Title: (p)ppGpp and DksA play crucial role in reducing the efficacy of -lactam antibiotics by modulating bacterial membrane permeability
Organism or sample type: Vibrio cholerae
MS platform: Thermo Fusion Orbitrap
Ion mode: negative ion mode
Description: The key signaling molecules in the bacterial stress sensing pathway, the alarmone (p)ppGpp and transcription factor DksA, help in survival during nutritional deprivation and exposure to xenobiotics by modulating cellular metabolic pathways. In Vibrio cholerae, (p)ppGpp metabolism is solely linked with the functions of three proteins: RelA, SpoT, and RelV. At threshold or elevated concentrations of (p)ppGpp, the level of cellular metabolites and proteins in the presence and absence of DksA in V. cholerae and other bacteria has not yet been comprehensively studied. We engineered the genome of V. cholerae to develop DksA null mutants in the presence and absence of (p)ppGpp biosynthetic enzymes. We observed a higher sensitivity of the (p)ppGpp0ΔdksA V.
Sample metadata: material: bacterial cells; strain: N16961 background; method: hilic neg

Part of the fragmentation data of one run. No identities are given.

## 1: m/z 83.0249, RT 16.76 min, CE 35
53.302:59%  65.014:100%  66.113:67%  81.215:61%  83.025:86%

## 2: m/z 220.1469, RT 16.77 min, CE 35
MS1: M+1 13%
59.013:45%  60.010:28%  76.016:21%  148.053:25%  205.122:48%  211.930:22%  220.147:100%

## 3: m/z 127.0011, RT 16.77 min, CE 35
50.922:22%  57.921:22%  59.013:100%  65.903:25%  74.027:21%

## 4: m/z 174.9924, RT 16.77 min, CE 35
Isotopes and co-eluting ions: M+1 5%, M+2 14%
56.191:13%  59.014:100%  60.430:13%  63.334:15%  63.791:14%  65.437:14%  69.456:15%  71.832:13%  79.809:14%  84.595:13%  85.673:14%  117.874:17%  158.137:15%

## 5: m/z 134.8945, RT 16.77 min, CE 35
59.013:86%  99.925:81%  107.036:55%  119.134:44%  134.894:100%

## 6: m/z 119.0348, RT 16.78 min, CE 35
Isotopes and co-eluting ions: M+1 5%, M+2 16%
59.014:100%

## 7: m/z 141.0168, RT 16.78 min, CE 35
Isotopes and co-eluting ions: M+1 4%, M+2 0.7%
59.013:100%  78.918:2%  124.124:1%

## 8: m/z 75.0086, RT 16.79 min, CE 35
51.279:23%  55.738:21%  59.869:24%  59.929:20%  75.008:100%

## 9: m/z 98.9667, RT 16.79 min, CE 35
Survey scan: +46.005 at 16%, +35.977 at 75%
59.013:44%  60.993:100%  62.406:27%  63.415:28%  72.341:26%  83.438:30%  84.135:30%  85.121:26%  93.568:31%  95.149:27%

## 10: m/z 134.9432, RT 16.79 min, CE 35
59.013:100%  75.961:40%  115.851:47%

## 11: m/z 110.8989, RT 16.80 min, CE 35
53.872:92%  61.149:84%  62.508:93%  62.810:84%  68.298:100%  69.307:86%  81.844:93%  84.832:92%  99.589:91%  101.962:97%  103.598:87%  105.997:89%

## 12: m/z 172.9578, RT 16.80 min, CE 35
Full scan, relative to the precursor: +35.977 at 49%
51.984:27%  83.988:32%  112.135:32%  154.947:100%

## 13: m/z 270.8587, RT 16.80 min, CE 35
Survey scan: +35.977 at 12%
50.329:79%  63.087:95%  75.658:88%  83.854:90%  87.894:84%  96.287:94%  135.703:91%  139.585:100%  161.670:98%

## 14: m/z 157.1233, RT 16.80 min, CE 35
59.014:100%

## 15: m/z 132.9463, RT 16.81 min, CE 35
52.864:16%  53.658:15%  59.014:100%  63.523:16%  64.129:15%  69.954:17%  71.013:18%  72.548:15%  80.293:22%  102.703:16%  113.765:16%  116.447:17%

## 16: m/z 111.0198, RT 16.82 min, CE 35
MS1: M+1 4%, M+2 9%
59.154:36%  61.454:40%  62.922:36%  63.559:39%  64.164:34%  78.796:35%  87.681:38%  91.483:36%  94.044:34%  105.414:39%  111.019:100%

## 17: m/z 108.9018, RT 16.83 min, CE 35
52.492:100%  54.440:97%  60.340:89%  65.726:77%  75.361:80%  75.641:94%  83.867:86%  96.410:94%

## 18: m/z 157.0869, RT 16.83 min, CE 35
59.014:100%

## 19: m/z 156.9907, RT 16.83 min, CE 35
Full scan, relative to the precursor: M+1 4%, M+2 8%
59.014:100%

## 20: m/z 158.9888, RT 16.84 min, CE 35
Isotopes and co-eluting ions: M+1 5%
57.917:2%  59.014:100%  61.018:5%  75.004:2%  117.911:2%  148.828:2%

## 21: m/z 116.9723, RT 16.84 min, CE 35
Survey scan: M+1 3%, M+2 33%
50.955:29%  51.898:28%  59.013:100%  73.029:38%  75.008:33%  99.925:43%

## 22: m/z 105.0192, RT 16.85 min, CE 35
59.014:100%

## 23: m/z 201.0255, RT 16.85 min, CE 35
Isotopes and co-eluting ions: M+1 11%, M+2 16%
51.030:10%  59.014:100%  104.041:10%  123.884:9%

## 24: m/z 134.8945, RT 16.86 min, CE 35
50.963:36%  59.013:90%  98.943:47%  134.894:100%

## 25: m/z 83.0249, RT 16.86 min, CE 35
50.253:62%  53.343:63%  55.968:64%  62.196:80%  74.406:61%  74.608:63%  75.790:64%  79.686:79%  83.025:100%

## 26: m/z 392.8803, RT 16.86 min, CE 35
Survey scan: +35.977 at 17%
51.068:36%  59.013:100%  149.999:47%  221.263:31%  240.921:36%  270.874:30%

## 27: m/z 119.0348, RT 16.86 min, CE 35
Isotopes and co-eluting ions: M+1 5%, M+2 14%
59.014:100%

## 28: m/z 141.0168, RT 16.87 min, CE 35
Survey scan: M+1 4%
59.014:100%  78.918:1%

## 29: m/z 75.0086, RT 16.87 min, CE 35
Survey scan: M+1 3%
50.017:17%  53.392:20%  66.347:16%  70.739:18%  75.008:100%

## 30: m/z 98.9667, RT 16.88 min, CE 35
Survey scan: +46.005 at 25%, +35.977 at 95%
54.242:27%  59.013:35%  59.238:24%  60.993:100%  64.009:26%  70.488:26%  71.621:27%
